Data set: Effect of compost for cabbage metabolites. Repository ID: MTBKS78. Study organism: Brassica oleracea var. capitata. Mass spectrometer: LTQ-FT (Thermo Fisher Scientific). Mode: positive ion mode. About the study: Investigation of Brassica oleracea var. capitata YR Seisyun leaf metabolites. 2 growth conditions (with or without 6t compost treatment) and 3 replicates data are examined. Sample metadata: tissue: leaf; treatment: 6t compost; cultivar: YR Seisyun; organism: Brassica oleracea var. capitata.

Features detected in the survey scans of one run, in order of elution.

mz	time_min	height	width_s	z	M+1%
363.181	53.98	2.1e4	16	-	-
236.168	53.98	9.9e3	26	-	-
539.623	54.01	1.2e4	14	-	-
363.673	54.01	7.6e3	30	-	-
494.120	54.01	7.5e3	24	-	-
304.636	54.03	8.0e3	13	-	-
381.035	54.06	4.0e4	13	-	-
235.167	54.06	9.7e3	23	-	-
1125.542	54.06	9.1e3	58	-	-
309.998	54.09	2.6e4	15	-	-
359.749	54.09	1.2e4	16	-	-
223.532	54.09	1.0e4	21	-	-
790.247	54.12	9.4e3	8	-	-
363.187	54.12	7.5e3	21	-	-
304.645	54.12	7.4e3	26	-	-
1101.766	54.14	9.3e3	16	-	-
612.289	54.14	9.2e3	21	-	-
562.320	54.17	1.8e4	122	-	-
778.230	54.17	9.6e3	23	-	-
304.636	54.17	8.0e3	53	-	-
1132.740	54.20	1.9e4	61	-	-
117.589	54.20	1.3e4	82	-	-
852.248	54.20	1.0e4	13	-	-
1016.498	54.23	1.1e4	41	-	-
363.174	54.25	1.1e4	43	-	-
1219.779	54.25	1.1e4	63	-	-
540.447	54.28	1.3e4	20	-	-
767.535	54.28	8.8e3	20	-	-
308.000	54.31	3.1e4	18	-	-
363.181	54.31	1.8e4	55	-	-
610.296	54.31	1.1e4	10	-	-
188.020	54.34	2.8e4	19	-	-
587.467	54.34	2.5e4	25	-	-
376.022	54.34	1.9e4	20	-	-
716.568	54.34	1.2e4	20	-	-
1140.696	54.34	9.6e3	10	-	-
771.502	54.36	3.4e4	27	1	43
1358.799	54.39	1.5e4	28	-	-
888.581	54.39	1.2e4	15	-	-
777.233	54.39	1.0e4	30	-	-
1083.616	54.39	7.5e3	12	-	-
282.277	54.42	1.4e4	14	-	-
766.508	54.42	1.3e4	25	1	73
541.281	54.42	1.2e4	19	-	-
1184.674	54.42	1.1e4	17	2	125
496.421	54.45	1.4e4	19	-	-
282.273	54.45	1.2e4	15	-	-
852.249	54.45	1.1e4	15	-	-
1000.288	54.45	7.8e3	15	-	-
382.029	54.48	2.6e4	16	-	-
469.353	54.48	2.5e4	25	-	-
379.045	54.48	1.4e4	10	-	-
1125.545	54.48	1.2e4	15	-	-
1140.622	54.48	1.0e4	10	-	-
125.347	54.48	7.3e3	13	-	-
766.532	54.51	1.6e4	27	-	-
1357.793	54.51	1.6e4	25	-	-
808.558	54.51	1.4e4	18	-	-
1140.585	54.51	9.8e3	28	-	-
931.540	54.54	2.8e4	15	1	48
189.019	54.54	1.3e4	33	-	-
1101.613	54.54	7.6e3	31	-	-
998.290	54.56	1.0e4	20	-	-
630.191	54.56	9.9e3	50	-	-
926.527	54.56	8.0e3	11	-	-
309.997	54.59	2.6e4	8	-	-
376.022	54.59	1.5e4	25	-	-
188.019	54.62	2.4e4	20	-	-
726.343	54.62	2.0e4	17	-	-
1296.366	54.62	9.5e3	43	-	-
1444.406	54.62	9.2e3	45	-	-
926.562	54.62	8.7e3	10	-	-
374.569	54.64	1.0e4	15	-	-
1139.729	54.64	8.5e3	45	-	-
235.165	54.70	3.0e4	24	-	-
772.594	54.70	1.9e4	26	-	-
377.046	54.70	1.1e4	20	-	-
188.019	54.72	2.6e4	6	-	-
266.232	54.72	1.5e4	48	-	-
1384.396	54.72	1.0e4	24	-	-
584.473	54.72	8.0e3	18	-	-
470.357	54.75	1.4e4	23	-	-
780.554	54.75	1.2e4	20	-	-
1119.764	54.75	8.1e3	15	-	-
924.270	54.78	1.3e4	8	-	-
1140.697	54.78	1.1e4	16	-	-
1133.742	54.81	1.3e4	29	-	-
925.272	54.81	1.2e4	31	-	-
1123.510	54.81	8.6e3	20	-	-
844.671	54.83	1.0e4	15	-	-
726.344	54.86	2.3e4	13	1	43
999.290	54.86	9.5e3	16	-	-
540.446	54.86	7.4e3	11	-	-
309.997	54.89	2.7e4	20	-	-
845.692	54.89	2.5e4	28	-	-
842.624	54.89	9.8e3	28	1	80
236.180	54.92	1.8e4	108	-	-
843.656	54.92	8.7e3	15	-	-
866.669	54.92	8.4e3	12	-	-
866.461	54.92	8.1e3	18	-	-
